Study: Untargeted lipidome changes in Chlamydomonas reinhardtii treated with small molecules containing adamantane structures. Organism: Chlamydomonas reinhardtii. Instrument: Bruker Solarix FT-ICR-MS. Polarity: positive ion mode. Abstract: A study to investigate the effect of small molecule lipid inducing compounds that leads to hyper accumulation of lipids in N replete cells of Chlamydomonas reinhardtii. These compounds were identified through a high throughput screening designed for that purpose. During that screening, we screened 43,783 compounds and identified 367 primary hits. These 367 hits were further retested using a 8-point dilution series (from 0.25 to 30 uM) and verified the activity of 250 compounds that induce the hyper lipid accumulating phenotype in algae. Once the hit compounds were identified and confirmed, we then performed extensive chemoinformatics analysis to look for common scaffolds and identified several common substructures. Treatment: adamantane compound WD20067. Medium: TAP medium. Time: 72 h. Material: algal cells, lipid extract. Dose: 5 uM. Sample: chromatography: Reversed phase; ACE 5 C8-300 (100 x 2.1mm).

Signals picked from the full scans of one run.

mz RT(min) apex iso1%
647.251 54.83 1.9e6 -
647.720 54.88 2.4e6 -
1936.346 54.90 5.9e6 -
1923.874 54.90 2.9e6 -
1940.539 54.91 4.7e6 -
648.188 54.97 2.0e6 -
648.225 55.02 2.2e6 -
647.754 55.07 2.0e6 -
1944.736 55.08 2.8e6 -
1932.205 55.17 5.3e6 -
1940.567 55.23 4.6e6 -
1923.905 55.25 3.1e6 -
1944.780 55.34 2.8e6 -
1936.379 55.35 5.9e6 -
647.803 55.45 2.5e6 -
648.267 55.45 2.2e6 -
648.217 55.46 1.9e6 -
1944.803 55.48 2.7e6 -
648.165 55.51 1.9e6 -
647.785 55.52 1.9e6 -
1923.941 55.56 2.9e6 -
647.721 55.59 2.9e6 -
647.255 55.59 2.3e6 -
647.809 55.61 2.6e6 -
648.276 55.61 2.2e6 -
1932.236 55.62 5.3e6 -
647.752 55.67 2.8e6 -
1940.604 55.75 4.4e6 -
647.734 55.77 2.6e6 -
647.801 55.87 2.2e6 -
1936.380 55.97 6.0e6 -
1923.911 56.06 3.0e6 -
1944.812 56.09 3.0e6 -
1927.992 56.17 4.4e6 -
647.682 56.18 2.9e6 -
1936.320 56.19 5.9e6 -
647.640 56.22 2.6e6 -
1923.853 56.27 3.0e6 -
647.690 56.37 2.5e6 -
1940.477 56.38 4.7e6 -
